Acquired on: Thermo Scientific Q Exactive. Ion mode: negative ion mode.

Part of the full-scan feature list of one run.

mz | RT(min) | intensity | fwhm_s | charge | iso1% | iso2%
316.978 | 5.63 | 3.7e4 | 6 | - | - | -
507.891 | 5.63 | 3.4e4 | 5 | - | - | -
394.935 | 5.64 | 4.0e4 | 6 | - | - | -
418.974 | 5.65 | 2.2e5 | 7 | - | - | -
294.903 | 5.65 | 9.7e4 | 14 | - | - | -
392.880 | 5.65 | 9.4e4 | 12 | - | - | -
516.950 | 5.65 | 8.7e4 | 4 | - | - | -
394.878 | 5.65 | 4.1e4 | 3 | - | - | -
159.052 | 5.66 | 1.6e5 | 2 | - | - | -
167.071 | 5.66 | 5.6e4 | 9 | - | - | -
261.134 | 5.66 | 4.5e4 | 5 | - | - | -
415.234 | 5.66 | 4.4e4 | 6 | - | - | -
154.051 | 5.66 | 3.5e4 | 10 | - | - | -
317.160 | 5.67 | 1.3e5 | 5 | - | - | -
113.025 | 5.67 | 1.1e5 | 9 | - | - | -
74.024 | 5.67 | 1.1e5 | 5 | - | - | -
95.050 | 5.67 | 9.5e4 | 4 | - | - | -
377.218 | 5.67 | 6.8e4 | 5 | - | - | -
136.040 | 5.67 | 6.8e4 | 7 | - | - | -
253.086 | 5.67 | 5.9e4 | 6 | - | - | -
373.187 | 5.67 | 5.9e4 | 4 | - | - | -
361.223 | 5.67 | 5.5e4 | 4 | - | - | -
315.145 | 5.67 | 5.1e4 | 5 | - | - | -
345.155 | 5.67 | 4.7e4 | 4 | - | - | -
137.996 | 5.67 | 4.3e4 | 6 | - | - | -
124.040 | 5.67 | 4.3e4 | 8 | - | - | -
507.280 | 5.67 | 4.1e4 | 5 | - | - | -
235.181 | 5.67 | 3.7e4 | 5 | - | - | -
170.082 | 5.67 | 3.6e4 | 6 | - | - | -
136.967 | 5.67 | 3.3e4 | 3 | - | - | -
102.020 | 5.67 | 3.1e4 | 6 | - | - | -
159.965 | 5.68 | 2.9e5 | 14 | - | - | -
363.202 | 5.68 | 2.4e5 | 4 | 1 | 16 | -
379.197 | 5.68 | 1.6e5 | 4 | - | - | -
205.989 | 5.68 | 1.6e5 | 5 | - | - | -
437.239 | 5.68 | 1.2e5 | 5 | - | - | -
419.228 | 5.68 | 1.1e5 | 6 | - | - | -
352.213 | 5.68 | 9.8e4 | 6 | - | - | -
137.061 | 5.68 | 9.3e4 | 5 | - | - | -
361.187 | 5.68 | 9.0e4 | 6 | - | - | -
217.108 | 5.68 | 8.8e4 | 3 | - | - | -
403.233 | 5.68 | 8.5e4 | 5 | - | - | -
435.260 | 5.68 | 8.4e4 | 3 | - | - | -
391.197 | 5.68 | 7.8e4 | 4 | - | - | -
347.171 | 5.68 | 7.6e4 | 5 | - | - | -
321.155 | 5.68 | 6.9e4 | 4 | - | - | -
453.234 | 5.68 | 6.8e4 | 3 | - | - | -
393.213 | 5.68 | 6.8e4 | 5 | - | - | -
71.013 | 5.68 | 6.5e4 | 4 | - | - | -
405.213 | 5.68 | 6.4e4 | 5 | - | - | -
319.176 | 5.68 | 6.2e4 | 6 | - | - | -
139.076 | 5.68 | 6.2e4 | 5 | - | - | -
451.254 | 5.68 | 6.2e4 | 3 | - | - | -
379.234 | 5.68 | 5.7e4 | 4 | - | - | -
479.286 | 5.68 | 5.3e4 | 4 | - | - | -
491.286 | 5.68 | 5.3e4 | 4 | - | - | -
177.092 | 5.68 | 5.1e4 | 5 | - | - | -
411.982 | 5.68 | 4.9e4 | 3 | - | - | -
389.218 | 5.68 | 4.9e4 | 5 | - | - | -
387.202 | 5.68 | 4.6e4 | 5 | - | - | -
333.192 | 5.68 | 4.4e4 | 2 | - | - | -
203.092 | 5.68 | 4.4e4 | 6 | - | - | -
417.249 | 5.68 | 4.3e4 | 3 | - | - | -
264.094 | 5.68 | 4.3e4 | 3 | - | - | -
195.102 | 5.68 | 4.3e4 | 4 | - | - | -
186.017 | 5.68 | 4.3e4 | 7 | - | - | -
377.181 | 5.68 | 4.2e4 | 2 | - | - | -
285.182 | 5.68 | 4.1e4 | 5 | - | - | -
110.036 | 5.68 | 4.1e4 | 9 | - | - | -
211.134 | 5.68 | 4.0e4 | 6 | - | - | -
401.218 | 5.68 | 4.0e4 | 5 | - | - | -
151.076 | 5.68 | 3.9e4 | 5 | - | - | -
390.294 | 5.68 | 3.8e4 | 4 | - | - | -
519.317 | 5.68 | 3.8e4 | 3 | - | - | -
121.066 | 5.68 | 3.7e4 | 4 | - | - | -
317.197 | 5.68 | 3.6e4 | 3 | - | - | -
100.040 | 5.68 | 3.3e4 | 6 | - | - | -
447.223 | 5.68 | 3.3e4 | 5 | - | - | -
289.166 | 5.68 | 3.2e4 | 3 | - | - | -
535.291 | 5.68 | 3.1e4 | 3 | - | - | -
447.260 | 5.68 | 3.1e4 | 4 | - | - | -
245.139 | 5.68 | 3.0e4 | 3 | - | - | -
125.061 | 5.68 | 3.0e4 | 10 | - | - | -
103.957 | 5.69 | 3.0e5 | 8 | - | - | -
459.326 | 5.69 | 2.7e5 | 6 | 1 | 38 | -
97.066 | 5.69 | 2.1e5 | 5 | - | - | -
99.045 | 5.69 | 1.7e5 | 5 | - | - | -
150.002 | 5.69 | 1.6e5 | 10 | - | - | -
305.160 | 5.69 | 1.4e5 | 5 | - | - | -
259.118 | 5.69 | 1.3e5 | 5 | - | - | -
168.066 | 5.69 | 1.3e5 | 5 | - | - | -
421.244 | 5.69 | 1.2e5 | 6 | - | - | -
333.155 | 5.69 | 1.1e5 | 4 | - | - | -
265.075 | 5.69 | 1.1e5 | 5 | - | - | -
375.202 | 5.69 | 9.9e4 | 6 | - | - | -
215.051 | 5.69 | 9.7e4 | 6 | - | - | -
241.108 | 5.69 | 9.6e4 | 5 | - | - | -
433.244 | 5.69 | 9.2e4 | 5 | - | - | -
477.270 | 5.69 | 8.7e4 | 5 | - | - | -
346.260 | 5.69 | 8.7e4 | 4 | - | - | -
111.045 | 5.69 | 8.6e4 | 9 | - | - | -
118.041 | 5.69 | 8.4e4 | 10 | - | - | -
299.150 | 5.69 | 8.3e4 | 6 | - | - | -
273.134 | 5.69 | 8.2e4 | 4 | - | - | -
519.347 | 5.69 | 8.0e4 | 7 | - | - | -
277.129 | 5.69 | 7.5e4 | 5 | - | - | -
461.275 | 5.69 | 7.3e4 | 4 | - | - | -
357.192 | 5.69 | 7.1e4 | 5 | - | - | -
495.281 | 5.69 | 7.1e4 | 4 | - | - | -
449.239 | 5.69 | 7.0e4 | 5 | - | - | -
179.918 | 5.69 | 6.9e4 | 6 | - | - | -
243.124 | 5.69 | 6.9e4 | 8 | - | - | -
239.060 | 5.69 | 6.8e4 | 8 | - | - | -
215.092 | 5.69 | 6.8e4 | 8 | - | - | -
153.092 | 5.69 | 6.5e4 | 5 | - | - | -
335.171 | 5.69 | 6.4e4 | 3 | - | - | -
275.150 | 5.69 | 6.1e4 | 5 | - | - | -
431.228 | 5.69 | 5.8e4 | 6 | - | - | -
204.968 | 5.69 | 5.8e4 | 3 | - | - | -
417.213 | 5.69 | 5.8e4 | 4 | - | - | -
275.065 | 5.69 | 5.7e4 | 3 | - | - | -
151.051 | 5.69 | 5.6e4 | 6 | - | - | -
221.155 | 5.69 | 5.6e4 | 3 | - | - | -
301.166 | 5.69 | 5.5e4 | 5 | - | - | -
331.176 | 5.69 | 5.4e4 | 7 | - | - | -
161.081 | 5.69 | 5.4e4 | 6 | - | - | -
136.052 | 5.69 | 5.2e4 | 6 | - | - | -
291.145 | 5.69 | 5.0e4 | 5 | - | - | -
125.097 | 5.69 | 5.0e4 | 6 | - | - | -
345.192 | 5.69 | 4.9e4 | 4 | - | - | -
327.181 | 5.69 | 4.9e4 | 5 | - | - | -
235.121 | 5.69 | 4.8e4 | 2 | - | - | -
105.038 | 5.69 | 4.7e4 | 5 | - | - | -
233.103 | 5.69 | 4.7e4 | 6 | - | - | -
122.061 | 5.69 | 4.6e4 | 7 | - | - | -
289.129 | 5.69 | 4.6e4 | 5 | - | - | -
553.322 | 5.69 | 4.5e4 | 3 | - | - | -
463.254 | 5.69 | 4.5e4 | 5 | - | - | -
152.047 | 5.69 | 4.5e4 | 7 | - | - | -
329.160 | 5.69 | 4.4e4 | 5 | - | - | -
303.181 | 5.69 | 4.4e4 | 3 | - | - | -
435.223 | 5.69 | 4.3e4 | 4 | - | - | -
475.254 | 5.69 | 4.3e4 | 4 | - | - | -
213.077 | 5.69 | 4.3e4 | 7 | - | - | -
297.243 | 5.69 | 4.2e4 | 6 | - | - | -
166.051 | 5.69 | 4.2e4 | 6 | - | - | -
165.067 | 5.69 | 4.2e4 | 5 | - | - | -
459.260 | 5.69 | 4.1e4 | 3 | - | - | -
283.155 | 5.69 | 4.0e4 | 4 | - | - | -
156.067 | 5.69 | 3.9e4 | 6 | - | - | -
183.060 | 5.69 | 3.9e4 | 2 | - | - | -
473.275 | 5.69 | 3.8e4 | 2 | - | - | -
245.103 | 5.69 | 3.8e4 | 5 | - | - | -
343.176 | 5.69 | 3.8e4 | 5 | - | - | -
158.082 | 5.69 | 3.8e4 | 8 | - | - | -
91.050 | 5.69 | 3.7e4 | 6 | - | - | -
257.139 | 5.69 | 3.6e4 | 7 | - | - | -
331.140 | 5.69 | 3.5e4 | 3 | - | - | -
445.244 | 5.69 | 3.2e4 | 5 | - | - | -
139.051 | 5.69 | 3.1e4 | 8 | - | - | -
223.028 | 5.69 | 3.0e4 | 9 | - | - | -
140.963 | 5.70 | 3.5e5 | 4 | - | - | -
138.020 | 5.70 | 1.9e5 | 9 | - | - | -
311.168 | 5.70 | 1.5e5 | 9 | - | - | -
88.040 | 5.70 | 1.4e5 | 9 | - | - | -
325.184 | 5.70 | 1.4e5 | 4 | - | - | -
137.025 | 5.70 | 1.0e5 | 9 | - | - | -
124.007 | 5.70 | 8.2e4 | 3 | - | - | -
82.041 | 5.70 | 7.9e4 | 9 | - | - | -
93.035 | 5.70 | 7.5e4 | 10 | - | - | -
177.077 | 5.70 | 7.5e4 | 7 | - | - | -
92.034 | 5.70 | 6.5e4 | 8 | - | - | -
359.207 | 5.70 | 6.3e4 | 3 | - | - | -
403.264 | 5.70 | 5.9e4 | 7 | - | - | -
183.066 | 5.70 | 5.6e4 | 9 | - | - | -
289.026 | 5.70 | 5.4e4 | 10 | - | - | -
94.030 | 5.70 | 4.8e4 | 8 | - | - | -
201.077 | 5.70 | 4.4e4 | 7 | - | - | -
109.030 | 5.70 | 4.2e4 | 6 | - | - | -
219.087 | 5.70 | 3.9e4 | 6 | - | - | -
165.055 | 5.70 | 3.7e4 | 5 | - | - | -
184.098 | 5.70 | 3.7e4 | 9 | - | - | -
185.093 | 5.70 | 3.3e4 | 6 | - | - | -
154.087 | 5.70 | 3.2e4 | 8 | - | - | -
224.165 | 5.71 | 1.1e5 | 8 | - | - | -
123.056 | 5.71 | 1.1e5 | 8 | - | - | -
109.041 | 5.71 | 1.0e5 | 8 | - | - | -
148.907 | 5.71 | 8.9e4 | 3 | - | - | -
82.030 | 5.71 | 6.6e4 | 6 | - | - | -
97.029 | 5.71 | 6.0e4 | 8 | - | - | -
242.176 | 5.71 | 4.1e4 | 6 | - | - | -
175.061 | 5.71 | 3.8e4 | 7 | - | - | -
183.005 | 5.71 | 3.7e4 | 8 | - | - | -
474.883 | 5.71 | 3.3e4 | 5 | - | - | -
196.025 | 5.71 | 3.1e4 | 4 | - | - | -
186.103 | 5.72 | 1.7e5 | 9 | - | - | -
105.955 | 5.72 | 1.4e5 | 9 | - | - | -
130.060 | 5.72 | 1.4e5 | 14 | - | - | -
144.045 | 5.72 | 5.9e4 | 6 | - | - | -
243.009 | 5.72 | 4.4e4 | 8 | - | - | -
181.134 | 5.72 | 4.0e4 | 4 | - | - | -
181.917 | 5.72 | 3.7e4 | 4 | - | - | -
105.960 | 5.72 | 3.2e4 | 6 | - | - | -
169.050 | 5.72 | 3.2e4 | 6 | - | - | -
112.923 | 5.72 | 3.1e4 | 4 | - | - | -
116.935 | 5.73 | 1.1e5 | 7 | - | - | -
251.097 | 5.73 | 6.8e4 | 5 | - | - | -
156.001 | 5.73 | 6.4e4 | 7 | - | - | -
232.975 | 5.73 | 4.2e4 | 10 | - | - | -
78.959 | 5.73 | 3.3e4 | 2 | - | - | -
146.908 | 5.74 | 3.0e5 | 4 | - | - | -
155.874 | 5.74 | 1.6e5 | 2 | - | - | -
219.002 | 5.74 | 1.4e5 | 5 | - | - | -
145.050 | 5.74 | 1.4e5 | 6 | - | - | -
220.996 | 5.74 | 5.7e4 | 6 | - | - | -
154.947 | 5.74 | 5.0e4 | 5 | - | - | -
376.906 | 5.74 | 4.8e4 | 5 | - | - | -
215.837 | 5.74 | 4.5e4 | 3 | - | - | -
166.014 | 5.74 | 4.3e4 | 8 | - | - | -
278.929 | 5.74 | 4.2e4 | 4 | - | - | -
87.020 | 5.74 | 3.5e4 | 4 | - | - | -
227.202 | 5.74 | 3.1e4 | 3 | - | - | -
83.050 | 5.74 | 3.1e4 | 3 | - | - | -
206.942 | 5.74 | 3.0e4 | 4 | - | - | -
127.897 | 5.75 | 3.1e5 | 3 | - | - | -
134.866 | 5.75 | 3.1e5 | 2 | - | - | -
94.981 | 5.75 | 3.0e5 | 7 | - | - | -
251.071 | 5.75 | 2.8e5 | 6 | - | - | -
180.923 | 5.75 | 2.8e5 | 2 | - | - | -
162.940 | 5.75 | 2.7e5 | 3 | - | - | -
136.863 | 5.75 | 2.5e5 | 2 | - | - | -
114.936 | 5.75 | 2.4e5 | 6 | - | - | -
158.939 | 5.75 | 2.3e5 | 5 | - | - | -
74.024 | 5.75 | 2.2e5 | 5 | - | - | -
171.958 | 5.75 | 2.2e5 | 4 | - | - | -
104.021 | 5.75 | 1.6e5 | 5 | - | - | -
116.929 | 5.75 | 1.4e5 | 4 | - | - | -
195.051 | 5.75 | 1.4e5 | 5 | - | - | -
126.056 | 5.75 | 1.4e5 | 8 | - | - | -
119.976 | 5.75 | 1.2e5 | 5 | - | - | -
173.956 | 5.75 | 1.1e5 | 4 | - | - | -
172.958 | 5.75 | 1.0e5 | 6 | - | - | -
156.912 | 5.75 | 9.9e4 | 5 | - | - | -
95.025 | 5.75 | 9.8e4 | 8 | - | - | -
136.862 | 5.75 | 9.3e4 | 2 | - | - | -
116.035 | 5.75 | 8.8e4 | 11 | - | - | -
165.038 | 5.75 | 7.9e4 | 3 | - | - | -
236.971 | 5.75 | 7.1e4 | 10 | - | - | -
72.009 | 5.75 | 6.3e4 | 6 | - | - | -
96.960 | 5.75 | 6.1e4 | 6 | - | - | -
187.097 | 5.75 | 5.6e4 | 9 | - | - | -
128.045 | 5.75 | 5.4e4 | 8 | - | - | -
99.047 | 5.75 | 4.4e4 | 8 | - | - | -
231.087 | 5.75 | 3.7e4 | 7 | - | - | -
83.049 | 5.75 | 3.2e4 | 6 | - | - | -
149.061 | 5.75 | 3.2e4 | 3 | - | - | -
99.006 | 5.76 | 2.4e5 | 2 | - | - | -
127.996 | 5.76 | 1.9e5 | 2 | - | - | -
159.066 | 5.76 | 8.5e4 | 10 | - | - | -
135.971 | 5.76 | 6.6e4 | 5 | - | - | -
418.974 | 5.77 | 2.5e5 | 2 | - | - | -
259.091 | 5.77 | 2.3e5 | 2 | - | - | -
305.161 | 5.77 | 1.4e5 | 2 | - | - | -
180.957 | 5.77 | 1.1e5 | 2 | - | - | -
419.229 | 5.77 | 9.9e4 | 2 | - | - | -
297.153 | 5.77 | 9.6e4 | 9 | - | - | -
273.134 | 5.77 | 9.5e4 | 2 | - | - | -
157.123 | 5.77 | 9.3e4 | 11 | - | - | -
301.166 | 5.77 | 8.1e4 | 2 | - | - | -
346.260 | 5.77 | 7.2e4 | 3 | - | - | -
120.017 | 5.77 | 6.2e4 | 2 | - | - | -
245.043 | 5.77 | 5.6e4 | 7 | - | - | -
118.970 | 5.77 | 2.7e5 | 2 | - | - | -
459.327 | 5.77 | 2.6e5 | 2 | 1 | 41 | -
265.075 | 5.77 | 1.9e5 | 2 | - | - | -
328.984 | 5.77 | 1.5e5 | 2 | - | - | -
264.016 | 5.77 | 9.2e4 | 3 | - | - | -
346.019 | 5.78 | 3.1e5 | 5 | - | - | -
446.063 | 5.78 | 3.1e5 | 3 | - | - | -
390.000 | 5.78 | 2.5e5 | 3 | - | - | -
463.012 | 5.78 | 2.4e5 | 3 | - | - | -
895.017 | 5.78 | 2.1e5 | 2 | - | - | -
273.053 | 5.78 | 1.6e5 | 3 | - | - | -
140.988 | 5.78 | 1.5e5 | 3 | - | - | -
137.991 | 5.78 | 1.3e5 | 6 | - | - | -
282.975 | 5.78 | 1.2e5 | 11 | - | - | -
768.522 | 5.79 | 3.0e5 | 2 | - | - | -
813.015 | 5.79 | 2.8e5 | 3 | - | - | -
157.012 | 5.79 | 2.1e5 | 2 | - | - | -
428.022 | 5.79 | 2.0e5 | 2 | - | - | -
740.001 | 5.79 | 2.0e5 | 2 | - | - | -
140.981 | 5.79 | 1.8e5 | 10 | - | - | -
141.045 | 5.79 | 1.8e5 | 3 | - | - | -
140.984 | 5.79 | 1.5e5 | 12 | - | - | -
575.997 | 5.79 | 1.3e5 | 5 | - | - | -
140.749 | 5.79 | 8.5e4 | 2 | - | - | -
822.005 | 5.80 | 2.4e5 | 3 | - | - | -
203.032 | 5.81 | 2.8e5 | 5 | - | - | -
608.991 | 5.81 | 8.6e4 | 6 | - | - | -
692.072 | 5.81 | 6.0e4 | 4 | - | - | -
469.360 | 5.82 | 3.0e5 | 3 | - | - | -
142.075 | 5.82 | 2.6e5 | 6 | - | - | -
619.019 | 5.82 | 2.5e5 | 6 | - | - | -
209.999 | 5.82 | 1.9e5 | 10 | - | - | -
526.987 | 5.82 | 1.0e5 | 12 | - | - | -
446.982 | 5.82 | 9.3e4 | 4 | - | - | -
591.024 | 5.83 | 2.4e5 | 7 | - | - | -
551.453 | 5.83 | 1.8e5 | 3 | - | - | -
374.006 | 5.83 | 1.1e5 | 4 | - | - | -
85.595 | 5.83 | 6.7e4 | 11 | - | - | -
897.498 | 5.84 | 3.2e5 | 16 | - | - | -
932.526 | 5.84 | 3.0e5 | 3 | - | - | -
632.523 | 5.84 | 2.7e5 | 5 | - | - | -
714.423 | 5.84 | 1.9e5 | 4 | - | - | -
577.549 | 5.84 | 1.0e5 | 11 | - | - | -
805.026 | 5.84 | 8.8e4 | 4 | - | - | -
690.994 | 5.84 | 7.2e4 | 4 | - | - | -
701.022 | 5.85 | 2.4e5 | 10 | - | - | -
633.542 | 5.85 | 2.3e5 | 7 | - | - | -
691.187 | 5.85 | 1.9e5 | 12 | - | - | -
140.009 | 5.85 | 1.7e5 | 15 | - | - | -
715.648 | 5.85 | 9.0e4 | 9 | - | - | -
223.915 | 5.85 | 7.5e4 | 10 | - | - | -
470.358 | 5.85 | 6.3e4 | 4 | - | - | -
891.524 | 5.86 | 3.3e5 | 3 | - | - | -
141.179 | 5.86 | 2.0e5 | 4 | - | - | -
141.046 | 5.86 | 1.9e5 | 7 | - | - | -
308.030 | 5.87 | 3.4e5 | 11 | - | - | -
226.027 | 5.87 | 1.8e5 | 8 | - | - | -
444.985 | 5.88 | 3.2e5 | 7 | - | - | -
636.043 | 5.88 | 2.9e5 | 7 | - | - | -
198.975 | 5.88 | 2.6e5 | 4 | - | - | -
304.965 | 5.88 | 1.9e5 | 4 | - | - | -
364.978 | 5.88 | 9.4e4 | 7 | - | - | -
921.549 | 5.89 | 2.4e5 | 4 | - | - | -
645.517 | 5.89 | 2.1e5 | 13 | - | - | -
550.621 | 5.89 | 2.0e5 | 10 | - | - | -
304.945 | 5.89 | 8.1e4 | 8 | - | - | -
932.025 | 5.90 | 3.3e5 | 5 | - | - | -
197.043 | 5.91 | 1.8e5 | 6 | - | - | -
798.545 | 5.91 | 1.7e5 | 3 | - | - | -
604.014 | 5.91 | 2.3e5 | 5 | - | - | -
740.002 | 5.92 | 2.1e5 | 8 | - | - | -
143.075 | 5.92 | 9.1e4 | 8 | - | - | -
387.110 | 5.92 | 5.2e4 | 4 | - | - | -
809.522 | 5.93 | 3.6e5 | 8 | - | - | -
904.008 | 5.93 | 2.0e5 | 14 | - | - | -
292.011 | 5.93 | 7.9e4 | 4 | - | - | -
933.028 | 5.93 | 7.2e4 | 4 | - | - | -
124.002 | 5.94 | 2.8e5 | 7 | - | - | -
657.999 | 5.94 | 2.5e5 | 4 | - | - | -
428.022 | 5.94 | 2.1e5 | 13 | - | - | -
769.022 | 5.94 | 1.8e5 | 6 | - | - | -
692.072 | 5.95 | 2.0e5 | 6 | - | - | -
140.799 | 5.95 | 8.2e4 | 11 | - | - | -
304.963 | 5.95 | 6.8e4 | 7 | - | - | -
697.997 | 5.96 | 3.5e5 | 4 | - | - | -
850.523 | 5.96 | 3.1e5 | 5 | - | - | -
553.011 | 5.96 | 2.5e5 | 6 | - | - | -
610.069 | 5.96 | 2.5e5 | 10 | - | - | -
82.003 | 5.96 | 2.4e5 | 3 | - | - | -
141.178 | 5.96 | 2.3e5 | 7 | - | - | -
862.002 | 5.96 | 2.1e5 | 5 | - | - | -
225.027 | 5.96 | 1.7e5 | 8 | - | - | -
944.005 | 5.96 | 1.5e5 | 7 | - | - | -
744.011 | 5.96 | 4.7e4 | 7 | - | - | -
591.024 | 5.97 | 3.3e5 | 5 | - | - | -
686.519 | 5.97 | 3.0e5 | 2 | - | - | -
545.015 | 5.97 | 2.4e5 | 10 | - | - | -
447.034 | 5.97 | 2.1e5 | 7 | - | - | -
973.528 | 5.97 | 1.7e5 | 4 | - | - | -
172.958 | 5.97 | 6.4e4 | 3 | - | - | -
130.060 | 5.98 | 1.8e5 | 7 | - | - | -
986.010 | 5.98 | 1.4e5 | 7 | - | - | -
627.018 | 5.98 | 1.3e5 | 7 | - | - | -
201.057 | 5.99 | 3.1e5 | 15 | - | - | -
142.303 | 5.99 | 8.9e4 | 20 | - | - | -
529.037 | 5.99 | 5.5e4 | 10 | - | - | -
468.705 | 6.00 | 3.0e5 | 6 | - | - | -
105.989 | 6.00 | 2.5e5 | 3 | - | - | -
171.027 | 6.01 | 1.2e5 | 10 | - | - | -
533.991 | 6.01 | 1.2e5 | 7 | - | - | -
791.981 | 6.01 | 7.3e4 | 6 | - | - | -
282.976 | 6.01 | 5.3e4 | 4 | - | - | -
780.000 | 6.02 | 2.0e5 | 6 | 2 | 60 | -
411.990 | 6.02 | 1.2e5 | 5 | - | - | -
347.019 | 6.02 | 5.7e4 | 3 | - | - | -
327.046 | 6.02 | 5.0e4 | 5 | - | - | -
74.024 | 6.03 | 2.4e5 | 4 | - | - | -
469.352 | 6.03 | 2.1e5 | 6 | - | - | -
137.991 | 6.03 | 1.9e5 | 15 | - | - | -
472.003 | 6.03 | 1.5e5 | 3 | - | - | -
142.996 | 6.03 | 1.2e5 | 8 | - | - | -
551.444 | 6.03 | 1.1e5 | 4 | - | - | -
97.027 | 6.03 | 9.0e4 | 7 | - | - | -
463.012 | 6.04 | 2.7e5 | 14 | - | - | -
615.994 | 6.04 | 2.6e5 | 7 | - | - | -
101.024 | 6.04 | 2.6e5 | 6 | - | - | -
627.975 | 6.04 | 1.1e5 | 5 | - | - | -
199.009 | 6.04 | 1.1e5 | 4 | - | - | -
